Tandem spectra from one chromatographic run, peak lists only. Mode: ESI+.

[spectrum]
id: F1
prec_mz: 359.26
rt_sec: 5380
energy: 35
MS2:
(247.33,3.44),
(251.23,27.25),
(265.37,12.67),
(315.15,4.42),
(323.42,5.44),
(341.32,100.00)

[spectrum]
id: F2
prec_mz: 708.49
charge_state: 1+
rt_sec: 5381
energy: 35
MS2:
(233.10,3.92),
(277.07,7.14),
(310.99,3.75),
(409.02,3.78),
(541.16,4.53),
(559.44,6.68),
(578.33,3.62),
(631.77,3.14),
(647.60,6.76),
(689.98,6.18),
(691.31,100.00)

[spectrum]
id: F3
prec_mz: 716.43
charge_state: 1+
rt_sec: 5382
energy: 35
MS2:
(417.15,4.33),
(555.51,3.77),
(595.33,9.00),
(611.34,4.19),
(699.24,100.00),
(700.28,55.32)

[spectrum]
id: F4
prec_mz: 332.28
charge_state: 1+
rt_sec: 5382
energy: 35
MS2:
(96.40,48.63),
(127.03,18.55),
(161.10,69.97),
(195.05,64.89),
(197.71,100.00),
(227.37,48.61),
(261.42,46.09),
(281.52,43.58),
(304.45,77.59),
(314.23,27.71)

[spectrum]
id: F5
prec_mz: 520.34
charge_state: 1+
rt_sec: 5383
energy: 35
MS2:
(184.08,16.93),
(502.42,100.00)

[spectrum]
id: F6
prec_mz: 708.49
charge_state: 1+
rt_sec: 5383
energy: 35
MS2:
(277.36,5.11),
(278.93,5.34),
(321.24,3.41),
(353.21,4.69),
(409.97,3.85),
(469.46,3.60),
(504.32,9.22),
(579.28,4.59),
(642.20,4.33),
(647.21,4.75),
(662.45,5.43),
(689.66,5.17),
(691.37,100.00)

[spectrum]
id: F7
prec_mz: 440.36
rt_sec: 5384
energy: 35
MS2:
(129.93,3.49),
(422.55,15.84),
(423.37,100.00)

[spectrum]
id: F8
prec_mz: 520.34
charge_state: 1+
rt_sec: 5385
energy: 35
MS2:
(184.10,11.21),
(502.51,100.00)

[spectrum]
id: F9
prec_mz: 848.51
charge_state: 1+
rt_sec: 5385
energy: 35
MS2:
(341.31,3.24),
(373.14,13.48),
(403.00,4.04),
(416.66,5.14),
(489.40,3.71),
(507.12,4.27),
(611.36,4.33),
(646.03,3.67),
(683.65,6.32),
(725.46,4.32),
(727.42,32.84),
(747.48,12.79),
(812.14,5.38),
(819.54,3.14),
(829.45,10.77),
(830.73,10.48),
(831.45,100.00)

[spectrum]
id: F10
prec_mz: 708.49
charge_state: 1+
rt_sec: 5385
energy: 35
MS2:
(209.58,4.55),
(255.43,4.95),
(264.85,6.74),
(267.13,5.66),
(305.03,12.29),
(318.14,3.91),
(320.72,5.88),
(353.24,4.51),
(382.84,3.10),
(467.37,4.80),
(491.71,6.02),
(559.06,4.30),
(564.56,6.89),
(576.87,7.59),
(579.37,5.61),
(606.80,3.84),
(622.71,3.56),
(647.61,7.65),
(666.61,4.34),
(675.55,3.99),
(688.75,3.71),
(691.31,100.00)

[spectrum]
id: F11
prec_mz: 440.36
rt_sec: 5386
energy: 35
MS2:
(422.62,17.49),
(423.38,100.00)

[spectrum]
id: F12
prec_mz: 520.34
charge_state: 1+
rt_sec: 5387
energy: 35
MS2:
(184.02,21.63),
(502.43,100.00)

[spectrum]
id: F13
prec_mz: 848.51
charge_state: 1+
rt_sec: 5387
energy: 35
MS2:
(355.27,3.70),
(373.30,11.65),
(417.11,3.97),
(593.18,3.07),
(669.99,3.22),
(727.34,10.14),
(743.10,3.62),
(744.88,6.07),
(785.66,5.51),
(831.41,100.00)

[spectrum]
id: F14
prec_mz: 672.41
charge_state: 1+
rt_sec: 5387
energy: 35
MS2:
(417.03,3.88),
(551.35,12.55),
(611.26,4.20),
(653.55,5.62),
(654.71,16.14),
(655.37,100.00)

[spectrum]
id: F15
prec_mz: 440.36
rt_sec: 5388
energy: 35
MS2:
(422.41,15.45),
(423.33,100.00)

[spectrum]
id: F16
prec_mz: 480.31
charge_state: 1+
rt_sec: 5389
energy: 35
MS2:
(339.34,75.98),
(419.30,4.13),
(462.25,100.00)

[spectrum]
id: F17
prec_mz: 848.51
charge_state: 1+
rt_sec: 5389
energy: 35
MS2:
(265.19,4.02),
(328.95,3.36),
(373.20,3.97),
(526.05,3.42),
(548.99,3.15),
(567.26,4.05),
(699.81,4.04),
(700.64,3.86),
(727.35,12.59),
(735.78,4.08),
(738.72,3.65),
(761.15,3.26),
(831.39,100.00)

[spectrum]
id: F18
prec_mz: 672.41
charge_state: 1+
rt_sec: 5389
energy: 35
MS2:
(373.10,4.66),
(551.25,10.24),
(611.18,4.56),
(653.53,3.84),
(655.31,100.00)

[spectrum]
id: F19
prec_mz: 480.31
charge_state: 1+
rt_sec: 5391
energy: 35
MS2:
(339.41,68.31),
(419.11,7.28),
(462.21,100.00)

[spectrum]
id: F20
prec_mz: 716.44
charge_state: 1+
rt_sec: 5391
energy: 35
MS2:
(265.14,7.76),
(415.24,3.91),
(511.18,4.52),
(555.61,25.66),
(595.39,4.53),
(611.30,7.68),
(699.28,100.00)

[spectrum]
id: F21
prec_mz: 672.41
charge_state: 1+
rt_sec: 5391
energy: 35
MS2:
(551.18,8.40),
(655.20,100.00)

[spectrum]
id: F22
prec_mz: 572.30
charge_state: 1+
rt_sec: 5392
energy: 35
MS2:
(207.91,3.03),
(313.33,14.67),
(314.49,9.42),
(387.43,46.14),
(388.42,18.44),
(400.46,5.29),
(467.40,20.47),
(468.43,9.42),
(481.14,5.34),
(485.14,3.33),
(509.45,3.67),
(512.56,3.53),
(527.41,3.61),
(554.26,100.00),
(555.25,73.24)

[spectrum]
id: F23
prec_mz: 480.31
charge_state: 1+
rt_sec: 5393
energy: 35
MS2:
(339.41,53.66),
(419.34,5.25),
(462.20,100.00)

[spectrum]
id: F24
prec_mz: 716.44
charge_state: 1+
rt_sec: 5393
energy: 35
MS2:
(373.37,5.03),
(555.56,45.24),
(595.18,20.97),
(611.21,5.18),
(655.26,4.23),
(680.42,3.55),
(681.27,3.11),
(698.67,21.42),
(699.30,100.00)

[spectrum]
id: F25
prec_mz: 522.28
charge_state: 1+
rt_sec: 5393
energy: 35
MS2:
(184.03,10.28),
(263.37,3.25),
(337.36,27.20),
(385.21,10.93),
(387.02,3.04),
(417.37,6.46),
(503.49,70.07),
(504.37,100.00)

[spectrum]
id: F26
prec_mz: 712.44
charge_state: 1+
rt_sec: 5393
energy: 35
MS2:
(299.08,12.21),
(304.36,12.56),
(324.09,18.63),
(353.47,57.62),
(354.15,38.89),
(371.38,100.00),
(376.48,46.14),
(455.36,31.05),
(471.31,14.23),
(507.52,11.51),
(563.48,16.92),
(565.97,44.38),
(579.09,24.82),
(641.64,24.62),
(650.64,55.32),
(652.46,13.92),
(668.37,12.19),
(673.45,20.01),
(676.38,18.19),
(681.35,12.22),
(693.88,69.78),
(695.38,63.96)

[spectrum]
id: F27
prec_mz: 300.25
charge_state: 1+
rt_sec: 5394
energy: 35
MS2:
(117.92,13.34),
(226.20,3.04),
(246.26,6.78),
(254.08,12.60),
(264.12,31.30),
(282.23,100.00)

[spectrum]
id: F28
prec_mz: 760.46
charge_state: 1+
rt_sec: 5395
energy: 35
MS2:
(373.20,5.23),
(417.16,3.61),
(639.17,12.23),
(655.30,4.02),
(743.31,100.00)

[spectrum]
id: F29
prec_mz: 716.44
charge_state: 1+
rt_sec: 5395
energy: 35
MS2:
(373.19,3.86),
(417.09,3.03),
(555.45,37.21),
(595.31,13.40),
(611.18,3.13),
(699.27,100.00)

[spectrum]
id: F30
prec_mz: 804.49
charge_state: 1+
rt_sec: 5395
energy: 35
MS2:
(309.10,4.03),
(373.47,15.09),
(417.50,6.12),
(505.21,4.48),
(567.84,3.09),
(640.14,3.36),
(683.32,16.22),
(684.36,4.55),
(743.42,4.16),
(787.30,100.00),
(788.33,58.54)

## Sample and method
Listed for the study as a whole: food metagenome, blank sample
Instrument: LTQ-FT (Thermo Fisher Scientific)
This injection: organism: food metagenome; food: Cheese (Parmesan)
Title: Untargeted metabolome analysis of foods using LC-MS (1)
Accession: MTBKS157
